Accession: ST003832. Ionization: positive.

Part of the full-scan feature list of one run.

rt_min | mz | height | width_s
2.96 | 367.134 | 1.6e5 | 24
2.96 | 537.185 | 1.4e5 | 17
2.96 | 277.218 | 1.1e5 | 35
2.96 | 141.102 | 8.6e4 | 14
2.96 | 183.113 | 7.9e4 | 40
2.96 | 375.072 | 7.4e4 | 23
2.96 | 328.050 | 7.2e4 | 24
2.96 | 264.118 | 7.1e4 | 14
2.96 | 975.178 | 6.7e4 | 15
2.96 | 185.128 | 6.2e4 | 32
2.96 | 142.123 | 5.9e4 | 14
2.96 | 152.071 | 5.6e4 | 27
2.96 | 143.082 | 5.2e4 | 8
2.96 | 289.055 | 5.1e4 | 17
2.96 | 595.215 | 5.1e4 | 12
2.96 | 247.062 | 5.0e4 | 27
2.99 | 160.060 | 2.0e5 | 44
2.99 | 541.216 | 2.0e5 | 39
2.99 | 542.152 | 1.8e5 | 20
2.99 | 246.170 | 1.6e5 | 32
2.99 | 132.066 | 1.4e5 | 57
2.99 | 161.044 | 8.1e4 | 39
2.99 | 200.055 | 7.3e4 | 85
2.99 | 284.294 | 6.7e4 | 43
2.99 | 596.161 | 6.1e4 | 15
2.99 | 453.104 | 5.7e4 | 41
2.99 | 512.142 | 5.1e4 | 14
2.99 | 257.149 | 4.5e4 | 11
3.01 | 264.107 | 3.2e5 | 42
3.01 | 184.108 | 2.7e5 | 21
3.01 | 218.066 | 2.1e5 | 32
3.01 | 170.118 | 1.8e5 | 26
3.01 | 256.092 | 1.6e5 | 27
3.01 | 103.955 | 1.4e5 | 24
3.01 | 248.113 | 1.4e5 | 42
3.01 | 216.050 | 1.3e5 | 23
3.01 | 487.159 | 1.1e5 | 35
3.01 | 172.060 | 8.9e4 | 54
3.01 | 306.081 | 8.6e4 | 26
3.01 | 216.087 | 8.4e4 | 50
3.01 | 255.170 | 7.5e4 | 14
3.01 | 236.113 | 6.8e4 | 21
3.01 | 405.130 | 6.8e4 | 9
3.01 | 470.166 | 6.2e4 | 24
3.01 | 282.098 | 6.2e4 | 21
3.01 | 455.178 | 5.8e4 | 15
3.01 | 153.066 | 5.3e4 | 39
3.01 | 814.686 | 4.8e4 | 18
3.04 | 198.076 | 4.7e5 | 23
3.04 | 233.915 | 3.5e5 | 15
3.04 | 235.913 | 2.9e5 | 14
3.04 | 246.097 | 2.9e5 | 33
3.04 | 454.099 | 1.2e5 | 48
3.04 | 237.911 | 7.9e4 | 8
3.04 | 368.118 | 7.5e4 | 27
3.04 | 162.009 | 6.9e4 | 18
3.04 | 485.047 | 6.6e4 | 15
3.04 | 142.050 | 6.1e4 | 32
3.04 | 191.066 | 5.2e4 | 32
3.04 | 355.063 | 5.1e4 | 8
3.04 | 251.046 | 4.2e4 | 21
3.06 | 189.087 | 1.1e5 | 42
3.06 | 556.167 | 8.6e4 | 101
3.06 | 230.102 | 7.5e4 | 27
3.06 | 239.175 | 7.5e4 | 50
3.06 | 261.058 | 7.2e4 | 47
3.06 | 455.132 | 5.1e4 | 15
3.06 | 156.066 | 5.0e4 | 20
3.06 | 180.065 | 5.0e4 | 8
3.06 | 99.055 | 4.9e4 | 50
3.09 | 711.186 | 9.5e4 | 30
3.09 | 250.092 | 5.5e4 | 11
3.11 | 476.090 | 3.4e5 | 65
3.11 | 677.217 | 6.3e4 | 11
3.11 | 363.107 | 5.0e4 | 8
3.14 | 157.170 | 2.7e5 | 60
3.14 | 422.157 | 2.3e5 | 11
3.14 | 386.086 | 1.3e5 | 11
3.14 | 237.023 | 8.3e4 | 29
3.14 | 508.076 | 7.1e4 | 17
3.14 | 325.103 | 6.7e4 | 12
3.14 | 105.954 | 5.1e4 | 14
3.16 | 277.015 | 3.6e5 | 30
3.16 | 255.034 | 3.4e5 | 27
3.16 | 364.104 | 2.4e5 | 14
3.16 | 330.084 | 2.3e5 | 17
3.16 | 380.134 | 2.0e5 | 12
3.16 | 588.138 | 1.8e5 | 9
3.16 | 587.141 | 1.6e5 | 8
3.16 | 398.145 | 1.3e5 | 12
3.16 | 350.037 | 1.0e5 | 38
3.16 | 627.172 | 9.4e4 | 29
3.16 | 177.056 | 9.4e4 | 29
3.16 | 219.067 | 9.2e4 | 17
3.16 | 657.179 | 8.4e4 | 30
3.16 | 633.124 | 8.2e4 | 15
3.16 | 404.100 | 7.3e4 | 14
3.16 | 293.102 | 6.9e4 | 9
3.16 | 142.086 | 6.0e4 | 73
3.16 | 417.081 | 5.9e4 | 15
3.16 | 228.232 | 5.4e4 | 52
3.16 | 131.051 | 5.4e4 | 14
3.19 | 483.167 | 3.9e5 | 9
3.19 | 271.064 | 3.5e5 | 32
3.19 | 435.054 | 3.5e5 | 11
3.19 | 133.049 | 2.9e5 | 17
3.19 | 294.098 | 2.7e5 | 11
3.19 | 628.168 | 2.4e5 | 12
3.19 | 246.061 | 2.3e5 | 23
3.19 | 249.077 | 1.9e5 | 15
3.19 | 412.126 | 1.8e5 | 12
3.19 | 350.124 | 1.8e5 | 14
3.19 | 434.057 | 1.7e5 | 17
3.19 | 347.054 | 1.6e5 | 11
3.19 | 276.076 | 1.3e5 | 11
3.19 | 600.175 | 1.2e5 | 14
3.19 | 345.097 | 1.2e5 | 12
3.19 | 276.019 | 1.1e5 | 15
3.19 | 141.035 | 1.0e5 | 14
3.19 | 660.195 | 9.9e4 | 9
3.19 | 159.046 | 9.5e4 | 21
3.19 | 240.086 | 9.5e4 | 24
3.19 | 422.144 | 8.4e4 | 17
3.19 | 352.121 | 7.4e4 | 20
3.21 | 311.073 | 4.2e5 | 27
3.21 | 342.134 | 2.0e5 | 21
3.21 | 366.155 | 1.9e5 | 9
3.21 | 567.135 | 1.8e5 | 33
3.21 | 231.067 | 1.2e5 | 15
3.21 | 368.099 | 1.1e5 | 27
3.21 | 428.106 | 8.4e4 | 18
3.21 | 535.110 | 7.9e4 | 30
3.21 | 273.060 | 6.7e4 | 14
3.21 | 775.602 | 5.3e4 | 12
3.24 | 423.141 | 3.1e5 | 12
3.24 | 511.158 | 2.7e5 | 36
3.24 | 512.159 | 1.9e5 | 21
3.24 | 414.141 | 1.2e5 | 24
3.24 | 396.130 | 1.1e5 | 14
3.24 | 394.150 | 9.7e4 | 17
3.24 | 187.108 | 8.3e4 | 26
3.24 | 347.144 | 7.6e4 | 20
3.24 | 393.158 | 7.2e4 | 36
3.24 | 186.040 | 7.2e4 | 17
3.24 | 188.018 | 7.1e4 | 17
3.24 | 510.162 | 7.0e4 | 18
3.24 | 86.060 | 6.3e4 | 77
3.24 | 384.119 | 5.7e4 | 9
3.26 | 232.081 | 1.3e5 | 47
3.26 | 202.090 | 6.3e4 | 41
3.26 | 380.099 | 5.5e4 | 20
3.26 | 403.044 | 5.1e4 | 12
3.29 | 318.086 | 1.6e5 | 18
3.29 | 149.071 | 1.2e5 | 35
3.29 | 372.130 | 8.3e4 | 18
3.29 | 185.100 | 6.5e4 | 8
3.29 | 616.131 | 6.1e4 | 21
3.29 | 155.107 | 4.7e4 | 18
3.31 | 458.093 | 3.5e5 | 36
3.31 | 275.087 | 3.0e5 | 26
3.31 | 515.079 | 2.1e5 | 95
3.31 | 271.044 | 1.3e5 | 21
3.31 | 486.089 | 1.1e5 | 33
3.31 | 375.049 | 9.4e4 | 20
3.31 | 201.056 | 9.4e4 | 21
3.31 | 137.071 | 9.3e4 | 62
3.31 | 409.126 | 9.2e4 | 20
3.31 | 344.134 | 8.5e4 | 23
3.31 | 259.062 | 7.9e4 | 30
3.31 | 151.060 | 7.1e4 | 29
3.31 | 312.077 | 6.9e4 | 14
3.31 | 118.050 | 6.1e4 | 30
3.31 | 621.087 | 5.2e4 | 15
3.31 | 332.331 | 5.0e4 | 11
3.34 | 395.146 | 3.9e5 | 21
3.34 | 202.071 | 3.5e5 | 30
3.34 | 205.082 | 3.5e5 | 42
3.34 | 152.071 | 2.8e5 | 23
3.34 | 222.097 | 2.2e5 | 23
3.34 | 245.077 | 2.0e5 | 48
3.34 | 397.113 | 1.8e5 | 26
3.34 | 358.079 | 1.6e5 | 23
3.34 | 463.049 | 1.6e5 | 21
3.34 | 371.125 | 1.1e5 | 14
3.34 | 439.136 | 9.4e4 | 26
3.34 | 164.092 | 8.5e4 | 17
3.34 | 473.139 | 6.6e4 | 64
3.34 | 104.034 | 5.9e4 | 15
3.34 | 440.156 | 5.6e4 | 9
3.36 | 457.097 | 1.6e5 | 33
3.36 | 271.109 | 1.2e5 | 17
3.36 | 497.190 | 8.1e4 | 26
3.36 | 186.089 | 7.4e4 | 32
3.36 | 462.053 | 7.0e4 | 18
3.36 | 185.100 | 6.4e4 | 8
3.36 | 377.262 | 6.3e4 | 6
3.39 | 146.118 | 1.2e5 | 33
3.39 | 218.102 | 1.0e5 | 55
3.39 | 114.068 | 9.9e4 | 23
3.39 | 142.050 | 8.9e4 | 41
